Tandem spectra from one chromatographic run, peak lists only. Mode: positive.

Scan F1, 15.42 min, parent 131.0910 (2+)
114.092; 100
72.082; 60
72.045; 10
60.045; 4

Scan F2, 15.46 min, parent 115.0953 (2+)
115.095; 100
107.875; 2
79.170; 1
79.108; 1
75.813; 2
73.085; 16
73.049; 8
72.666; 1
72.082; 7
72.045; 10
61.049; 2
60.045; 8
56.059; 5
55.055; 2

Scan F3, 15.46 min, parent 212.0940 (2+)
212.095; 100
168.069; 1
123.011; 3
90.092; 3
88.076; 1
85.875; 1
72.082; 5
59.050; 1
58.066; 6

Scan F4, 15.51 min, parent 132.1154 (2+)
115.095; 100
114.092; 5
73.085; 38
73.049; 5
72.082; 25
72.045; 6

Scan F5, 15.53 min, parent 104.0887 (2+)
60.082; 100
59.074; 3
58.066; 12

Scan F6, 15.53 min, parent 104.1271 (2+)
60.082; 100
59.074; 3
58.066; 12

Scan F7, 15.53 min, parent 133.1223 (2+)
133.124; 29
116.097; 100
115.095; 10
74.088; 12
74.050; 7
73.085; 20
72.082; 52

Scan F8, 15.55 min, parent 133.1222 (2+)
133.124; 27
116.097; 100
115.095; 7
74.088; 15
74.049; 3
73.085; 20
72.082; 45

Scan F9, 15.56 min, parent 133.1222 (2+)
133.124; 22
116.097; 100
115.095; 8
74.088; 13
74.049; 4
73.085; 19
73.048; 4
72.082; 46

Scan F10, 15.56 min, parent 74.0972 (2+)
89.857; 1
89.422; 1
88.323; 1
82.013; 1
78.507; 1
78.502; 1
78.485; 1
74.097; 100
66.666; 1
61.690; 1
58.930; 1
56.050; 1

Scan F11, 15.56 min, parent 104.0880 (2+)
60.082; 100
59.074; 4
58.066; 11

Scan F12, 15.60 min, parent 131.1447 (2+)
114.092; 100
72.082; 52
72.045; 9

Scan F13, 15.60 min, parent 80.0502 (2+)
80.050; 100
53.040; 2

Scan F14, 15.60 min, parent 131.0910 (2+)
114.092; 100
72.082; 57
72.045; 10

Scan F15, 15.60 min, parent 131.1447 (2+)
114.092; 100
72.082; 58
72.045; 10
60.045; 3

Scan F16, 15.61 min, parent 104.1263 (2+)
60.082; 100
59.074; 3
58.066; 12

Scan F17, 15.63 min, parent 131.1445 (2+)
114.092; 100
72.082; 65
72.045; 12
60.045; 4

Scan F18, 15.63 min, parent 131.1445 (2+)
114.092; 100
72.082; 51
72.045; 11
60.045; 3

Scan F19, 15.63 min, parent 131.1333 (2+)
114.092; 100
72.082; 64
72.045; 11
60.045; 4

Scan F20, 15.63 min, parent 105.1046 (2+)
61.085; 100
60.082; 77
59.069; 9
58.066; 7

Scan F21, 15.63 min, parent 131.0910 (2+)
114.092; 100
72.082; 55
72.045; 11
60.045; 3

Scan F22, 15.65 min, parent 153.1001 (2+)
154.775; 4
153.100; 100
132.680; 5
87.309; 4
87.275; 5
86.362; 5
83.441; 5
79.982; 5
79.897; 4
79.854; 4
77.944; 4
76.517; 4
73.336; 4
73.294; 6

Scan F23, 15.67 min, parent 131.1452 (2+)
114.092; 100
72.082; 72
72.045; 12
60.045; 4

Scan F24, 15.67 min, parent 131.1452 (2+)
114.092; 100
72.082; 54
72.045; 11

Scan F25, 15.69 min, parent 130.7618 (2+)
114.092; 100
72.082; 57
72.045; 5
60.045; 3

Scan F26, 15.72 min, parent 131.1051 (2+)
114.092; 100
72.082; 59
72.045; 11
60.045; 4

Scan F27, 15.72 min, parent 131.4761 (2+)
115.095; 100
114.092; 4
109.851; 4
96.219; 4
86.283; 3
86.103; 3
86.072; 3
78.782; 4
73.085; 43
73.049; 4
72.082; 26

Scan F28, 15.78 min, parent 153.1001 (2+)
154.643; 4
153.100; 100
137.523; 4
95.643; 4
95.595; 5
79.693; 6
79.678; 5
76.335; 5
76.312; 5
73.190; 5
73.185; 4
73.178; 4
73.148; 5
58.931; 5

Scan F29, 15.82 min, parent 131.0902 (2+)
114.092; 100
72.082; 66
72.045; 11
60.045; 3

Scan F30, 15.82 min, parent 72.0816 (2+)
72.082; 100
55.055; 2

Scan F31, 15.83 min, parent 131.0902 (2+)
114.092; 100
72.082; 55
72.045; 10

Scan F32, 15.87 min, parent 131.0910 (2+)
114.092; 100
72.082; 67
72.045; 11
60.045; 3
55.055; 3

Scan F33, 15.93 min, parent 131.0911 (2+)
114.092; 100
72.082; 56
72.045; 11

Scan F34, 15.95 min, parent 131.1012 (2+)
114.092; 100
72.082; 52
72.045; 10

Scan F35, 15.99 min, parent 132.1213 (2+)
132.122; 23
115.095; 100
114.092; 7
73.085; 42
73.048; 6
72.082; 25
72.045; 5

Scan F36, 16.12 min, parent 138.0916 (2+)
121.065; 100
103.055; 9
93.071; 10
91.055; 8

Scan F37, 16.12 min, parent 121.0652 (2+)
121.065; 100
105.045; 10
103.055; 34
95.050; 18
93.071; 28
91.055; 25
77.039; 5
53.040; 6

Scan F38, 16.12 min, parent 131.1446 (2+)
114.092; 100
72.082; 59
72.045; 12

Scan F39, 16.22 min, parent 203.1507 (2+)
203.151; 100
172.108; 29
158.129; 9
133.097; 19
116.071; 28
115.087; 10
88.088; 11
72.082; 3
71.061; 23
70.066; 57

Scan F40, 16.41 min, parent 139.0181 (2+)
122.069; 100
104.058; 9
96.053; 3
94.074; 5
92.058; 7
56.966; 5

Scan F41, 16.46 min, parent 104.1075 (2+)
104.108; 100
87.045; 1
60.082; 22
59.074; 1
58.066; 3

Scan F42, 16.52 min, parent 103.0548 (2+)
107.881; 3
105.045; 13
103.055; 100
95.050; 19
86.974; 3
86.097; 21
79.578; 2
77.039; 6
76.228; 3
76.222; 2
73.140; 3
70.135; 2
60.056; 2
53.040; 9

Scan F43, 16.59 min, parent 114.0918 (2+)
114.092; 100
96.081; 3
94.646; 1
90.295; 1
86.237; 1
82.446; 1
79.055; 3
78.911; 1
78.906; 1
72.082; 11
72.045; 7
69.071; 4
60.045; 4
55.055; 6

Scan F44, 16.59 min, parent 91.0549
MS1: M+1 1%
91.055; 100
79.089; 2
77.941; 2
65.039; 12
58.935; 2

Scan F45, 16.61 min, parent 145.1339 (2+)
159.063; 5
154.774; 8
145.134; 39
128.107; 98
121.967; 6
96.220; 6
86.097; 51
79.634; 7
79.620; 5
79.614; 5
76.285; 9
76.261; 6
72.082; 100
69.071; 6

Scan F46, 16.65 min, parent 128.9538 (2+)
138.042; 2
128.954; 100
121.790; 2
109.210; 2
107.880; 2
87.703; 2
82.562; 2
82.535; 2
79.122; 2
78.989; 1
78.855; 2
78.771; 2
62.983; 18
54.128; 2

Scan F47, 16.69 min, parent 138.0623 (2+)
121.065; 100
103.055; 11
95.050; 4
93.070; 9
91.055; 9

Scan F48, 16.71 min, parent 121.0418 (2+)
105.045; 27
103.055; 100
102.047; 3
95.050; 42
93.071; 85
91.055; 76
77.039; 32
53.040; 16

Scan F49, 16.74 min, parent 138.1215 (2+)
121.065; 100
105.046; 3
103.055; 14
95.050; 6
93.071; 10
91.055; 9
77.039; 4

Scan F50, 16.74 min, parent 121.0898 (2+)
105.045; 32
103.055; 100
102.047; 3
95.050; 46
93.071; 83
91.055; 77
77.039; 33
65.040; 4
53.039; 17

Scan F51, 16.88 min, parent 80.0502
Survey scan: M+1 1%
80.050; 100
53.040; 2

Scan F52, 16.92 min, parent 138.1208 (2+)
121.065; 100
103.055; 12
95.050; 4
93.071; 10
91.055; 9
77.040; 4

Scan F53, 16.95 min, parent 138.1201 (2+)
121.065; 100
103.055; 11
95.050; 5
93.071; 10
91.055; 9

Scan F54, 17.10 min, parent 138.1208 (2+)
121.065; 100
103.055; 10
95.050; 4
93.071; 9
91.055; 8
77.039; 4

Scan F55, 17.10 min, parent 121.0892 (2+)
105.045; 18
103.055; 92
95.050; 31
93.071; 100
91.055; 63
77.039; 16
53.040; 12

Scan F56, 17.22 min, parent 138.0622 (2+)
121.065; 100
103.055; 12
95.050; 4
93.071; 8
91.055; 7
77.039; 4

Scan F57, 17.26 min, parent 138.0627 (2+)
121.065; 100
103.055; 11
95.050; 3
93.071; 9
91.055; 8

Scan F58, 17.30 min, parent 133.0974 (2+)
116.071; 43
115.087; 7
70.066; 100

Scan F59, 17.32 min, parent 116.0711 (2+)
116.071; 29
70.066; 100

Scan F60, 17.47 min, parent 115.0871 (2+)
115.087; 25
97.077; 7
70.066; 100

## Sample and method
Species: Homo sapiens
Acquired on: Thermo Q Exactive HF hybrid Orbitrap
Material: feces
Time: infancy
Clinical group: not peanut allergic (tolerant)
This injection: allergic infant: Tolerant infant; chromatography: HILIC; SeQuant ZIC-pHILIC (150 x 2.1 mm,5um)
Project: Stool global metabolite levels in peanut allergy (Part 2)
